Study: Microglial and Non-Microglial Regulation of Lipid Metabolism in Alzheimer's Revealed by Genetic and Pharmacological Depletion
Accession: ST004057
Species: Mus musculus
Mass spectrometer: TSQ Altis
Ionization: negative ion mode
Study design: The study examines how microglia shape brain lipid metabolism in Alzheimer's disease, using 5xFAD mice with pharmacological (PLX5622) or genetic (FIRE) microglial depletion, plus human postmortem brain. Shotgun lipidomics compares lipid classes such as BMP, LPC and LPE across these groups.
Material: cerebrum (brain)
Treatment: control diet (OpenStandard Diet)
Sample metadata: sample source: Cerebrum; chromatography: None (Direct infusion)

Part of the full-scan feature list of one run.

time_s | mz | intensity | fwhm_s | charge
5 | 956.2 | 4.9e4 | 3 | -
5 | 732.0 | 4.7e4 | 2 | -
5 | 939.9 | 3.5e4 | 3 | -
6 | 876.0 | 7.0e4 | 7 | -
6 | 852.8 | 6.7e4 | 6 | -
6 | 632.2 | 6.5e4 | 5 | -
6 | 626.8 | 6.5e4 | 4 | -
6 | 581.0 | 6.4e4 | 4 | -
6 | 971.3 | 6.0e4 | 5 | -
6 | 923.9 | 5.5e4 | 8 | -
6 | 815.8 | 5.4e4 | 3 | -
6 | 945.5 | 5.3e4 | 3 | -
6 | 952.0 | 4.6e4 | 3 | -
6 | 982.6 | 4.2e4 | 10 | -
6 | 900.9 | 4.1e4 | 3 | -
6 | 970.4 | 3.8e4 | 2 | -
6 | 718.2 | 1.0e5 | 21 | 1
6 | 733.8 | 8.2e4 | 8 | -
6 | 658.0 | 8.0e4 | 3 | -
6 | 909.5 | 6.2e4 | 9 | -
6 | 814.2 | 6.1e4 | 3 | -
6 | 902.9 | 4.8e4 | 2 | -
6 | 947.5 | 4.4e4 | 7 | -
7 | 818.3 | 1.1e5 | 7 | -
7 | 729.9 | 1.0e5 | 7 | -
7 | 723.5 | 9.0e4 | 3 | -
7 | 636.5 | 6.7e4 | 6 | -
7 | 941.9 | 6.0e4 | 5 | -
7 | 936.4 | 5.7e4 | 3 | -
7 | 654.1 | 5.6e4 | 9 | -
7 | 929.4 | 5.1e4 | 7 | -
7 | 974.1 | 4.8e4 | 7 | -
7 | 954.7 | 4.5e4 | 3 | -
7 | 983.2 | 3.1e4 | 6 | -
7 | 649.4 | 1.1e5 | 4 | -
7 | 672.4 | 1.0e5 | 5 | -
7 | 782.1 | 9.3e4 | 5 | 1
7 | 600.2 | 8.0e4 | 8 | -
7 | 936.8 | 7.6e4 | 7 | -
7 | 624.0 | 7.3e4 | 4 | -
7 | 612.2 | 7.2e4 | 3 | -
7 | 642.0 | 7.0e4 | 5 | -
7 | 697.9 | 6.2e4 | 9 | -
7 | 938.6 | 5.7e4 | 10 | -
7 | 964.1 | 5.7e4 | 4 | -
7 | 915.2 | 4.8e4 | 5 | -
7 | 926.8 | 4.4e4 | 3 | -
8 | 673.2 | 9.9e4 | 6 | -
8 | 645.5 | 9.5e4 | 9 | -
8 | 761.8 | 8.9e4 | 8 | -
8 | 879.6 | 7.8e4 | 6 | -
8 | 676.7 | 7.7e4 | 7 | -
8 | 946.9 | 7.1e4 | 3 | -
8 | 635.7 | 6.7e4 | 3 | -
8 | 893.8 | 6.4e4 | 3 | -
8 | 974.9 | 5.2e4 | 13 | -
8 | 621.7 | 4.7e4 | 5 | -
8 | 738.8 | 1.8e5 | 3 | -
8 | 711.9 | 1.0e5 | 8 | -
8 | 830.8 | 6.9e4 | 9 | -
8 | 645.8 | 6.8e4 | 6 | -
8 | 926.3 | 5.5e4 | 3 | -
8 | 704.2 | 5.3e4 | 6 | -
9 | 804.7 | 1.3e5 | 6 | -
9 | 731.6 | 1.1e5 | 12 | -
9 | 663.1 | 8.2e4 | 14 | -
9 | 615.6 | 7.9e4 | 7 | -
9 | 925.0 | 7.6e4 | 5 | -
9 | 722.0 | 7.3e4 | 9 | -
9 | 662.0 | 7.2e4 | 4 | -
9 | 932.7 | 6.7e4 | 5 | -
9 | 937.9 | 6.7e4 | 8 | -
9 | 626.5 | 5.4e4 | 5 | -
9 | 870.0 | 5.1e4 | 8 | -
9 | 828.3 | 3.4e4 | 3 | -
9 | 760.7 | 1.4e5 | 7 | -
9 | 816.3 | 1.0e5 | 4 | -
9 | 732.9 | 1.0e5 | 5 | -
9 | 741.2 | 8.8e4 | 3 | -
9 | 676.3 | 8.7e4 | 7 | -
9 | 725.8 | 8.5e4 | 4 | -
9 | 690.5 | 8.3e4 | 7 | -
9 | 712.2 | 7.8e4 | 15 | -
9 | 589.1 | 7.0e4 | 4 | -
9 | 956.6 | 6.9e4 | 3 | -
9 | 998.0 | 6.7e4 | 3 | -
9 | 972.4 | 6.0e4 | 4 | -
9 | 943.5 | 6.0e4 | 5 | -
9 | 990.4 | 5.6e4 | 5 | 1
9 | 952.6 | 5.5e4 | 10 | -
9 | 960.9 | 5.3e4 | 5 | -
9 | 992.7 | 5.1e4 | 2 | 1
9 | 971.7 | 5.1e4 | 4 | -
9 | 949.5 | 4.9e4 | 4 | -
10 | 650.0 | 1.0e5 | 4 | -
10 | 628.2 | 9.3e4 | 7 | -
10 | 605.3 | 7.3e4 | 3 | -
10 | 958.6 | 6.5e4 | 8 | -
10 | 653.6 | 6.2e4 | 5 | -
10 | 927.4 | 5.8e4 | 4 | -
